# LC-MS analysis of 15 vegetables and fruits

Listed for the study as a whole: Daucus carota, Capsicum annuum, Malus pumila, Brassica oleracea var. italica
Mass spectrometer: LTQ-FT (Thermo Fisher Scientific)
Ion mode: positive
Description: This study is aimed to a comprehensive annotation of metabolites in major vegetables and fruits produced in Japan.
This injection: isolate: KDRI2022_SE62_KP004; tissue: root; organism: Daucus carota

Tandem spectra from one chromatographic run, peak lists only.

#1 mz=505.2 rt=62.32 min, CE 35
257.2 100
269.2 45
281.1 29
293.1 7
299.1 49
323.2 27
347.0 15
365.2 39
441.2 7
445.2 11
449.1 11
469.2 69
473.2 21
487.2 38

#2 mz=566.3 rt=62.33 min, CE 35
179.1 7
275.3 10
292.0 8
316.3 17
386.2 7
401.2 28
404.3 15
419.2 77
437.1 28
473.3 21
491.2 10
547.6 8
548.2 100
549.2 16

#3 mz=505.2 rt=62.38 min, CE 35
257.2 100
267.0 8
269.2 79
281.1 31
299.1 52
323.1 38
347.3 9
365.2 69
374.9 12
399.2 10
451.2 19
469.0 56
473.1 15
487.1 49

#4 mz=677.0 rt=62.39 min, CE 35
357.1 37
367.2 63
382.6 30
404.2 67
471.3 34
513.3 20
537.2 39
538.5 34
617.8 23
632.2 19
633.3 18
640.2 80
659.4 59
666.8 100

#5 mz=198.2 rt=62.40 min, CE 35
68.8 51
78.9 25
80.9 52
82.9 100
92.9 38
94.8 57
97.0 96
100.0 31
107.0 59
111.0 39
114.0 29
121.0 57
128.0 34
180.1 43

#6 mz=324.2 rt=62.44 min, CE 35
212.0 3
268.1 100
306.0 2

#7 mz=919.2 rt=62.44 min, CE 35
287.0 100
288.1 31
581.3 1
626.0 1
901.7 1

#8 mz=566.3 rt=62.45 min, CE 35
179.0 16
273.1 13
274.1 14
275.2 11
316.2 11
401.2 26
404.2 12
405.3 12
419.2 30
420.2 22
437.1 11
473.2 13
548.2 100
549.2 68

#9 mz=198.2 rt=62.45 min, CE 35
68.8 40
71.9 28
80.9 43
82.9 100
92.9 40
94.8 43
96.9 82
99.9 26
106.9 53
111.0 31
114.0 37
121.0 55
151.9 26
180.1 47

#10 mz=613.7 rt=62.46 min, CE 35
291.2 22
308.4 17
413.3 17
465.4 36
466.1 43
521.1 14
531.3 19
567.6 28
568.4 15
569.3 20
581.3 18
594.5 14
595.4 100
613.4 16

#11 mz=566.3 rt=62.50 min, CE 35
178.9 13
273.1 10
274.2 10
275.2 11
401.1 27
402.2 17
404.3 15
405.2 15
419.2 34
420.3 19
473.3 18
474.2 13
548.2 100
549.3 76

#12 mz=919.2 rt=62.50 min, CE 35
287.1 100
288.0 27
740.2 2
787.1 2
865.2 1
898.9 1

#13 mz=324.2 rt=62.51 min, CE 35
212.0 4
268.1 100
306.1 2

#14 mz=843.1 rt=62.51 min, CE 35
299.2 16
332.3 15
466.5 10
467.5 17
473.4 25
488.2 6
494.4 6
673.3 27
789.5 16
808.0 27
825.0 100
843.0 15

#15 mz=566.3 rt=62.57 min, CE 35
178.9 16
273.1 18
274.0 12
275.2 19
317.3 14
401.1 25
402.3 27
404.3 21
419.2 41
420.2 23
437.1 13
474.2 21
548.2 99
549.3 100

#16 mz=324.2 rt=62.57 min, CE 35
212.1 3
268.1 100
306.1 2

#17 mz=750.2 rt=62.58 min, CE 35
292.2 27
346.1 73
387.3 47
521.1 100
559.2 27
566.4 27
621.2 36
625.4 88
660.2 45
666.0 36
674.4 33
676.4 62
714.0 84
732.2 49

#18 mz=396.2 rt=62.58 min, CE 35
180.0 16
206.0 9
226.0 44
247.1 12
262.0 8
264.1 21
282.3 10
292.2 12
350.2 100
351.2 18
366.2 21
377.2 21
378.2 39
379.3 20

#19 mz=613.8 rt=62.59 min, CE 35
269.2 35
279.3 31
345.3 25
425.0 27
439.2 38
463.3 38
492.1 33
499.7 23
515.7 25
567.3 22
577.2 26
585.3 27
595.1 100
613.4 34

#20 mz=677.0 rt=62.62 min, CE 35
249.2 20
299.1 18
308.3 18
493.2 27
498.3 24
553.2 20
556.7 16
596.9 17
601.7 22
636.2 39
650.6 24
658.3 76
659.3 100
668.3 39

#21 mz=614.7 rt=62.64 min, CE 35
213.0 25
323.0 38
381.3 26
465.3 31
473.6 40
486.2 54
506.1 27
548.4 23
561.4 25
567.9 29
569.0 25
582.3 22
584.8 46
596.2 100

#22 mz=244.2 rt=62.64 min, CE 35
198.1 3
226.1 100

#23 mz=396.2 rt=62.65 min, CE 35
162.9 7
179.8 17
198.1 9
218.9 7
226.0 32
264.2 23
292.3 29
307.2 9
350.3 100
351.2 15
366.3 22
377.2 53
378.2 50
379.2 16

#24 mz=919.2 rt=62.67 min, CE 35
287.0 100
581.3 1

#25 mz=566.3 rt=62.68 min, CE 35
273.1 11
274.0 8
275.1 10
316.1 10
318.2 7
401.2 27
404.3 16
419.3 49
437.2 19
473.3 13
491.2 11
504.4 7
520.1 10
548.2 100

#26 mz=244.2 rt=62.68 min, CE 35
198.0 2
226.1 100

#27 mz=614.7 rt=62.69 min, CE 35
327.9 75
371.2 33
396.1 29
397.0 25
485.3 22
530.1 27
554.2 34
555.5 63
578.8 27
580.2 31
595.9 100
596.7 47
597.4 58
603.9 25

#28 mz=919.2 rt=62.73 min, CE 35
287.0 100
581.0 2
787.2 1

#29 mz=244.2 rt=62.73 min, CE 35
198.1 1
226.1 100

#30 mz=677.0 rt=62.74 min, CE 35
293.3 30
453.3 48
471.7 36
476.2 30
488.9 48
496.5 33
543.5 40
617.5 68
620.0 42
635.9 31
641.4 25
645.2 30
658.1 69
658.9 100
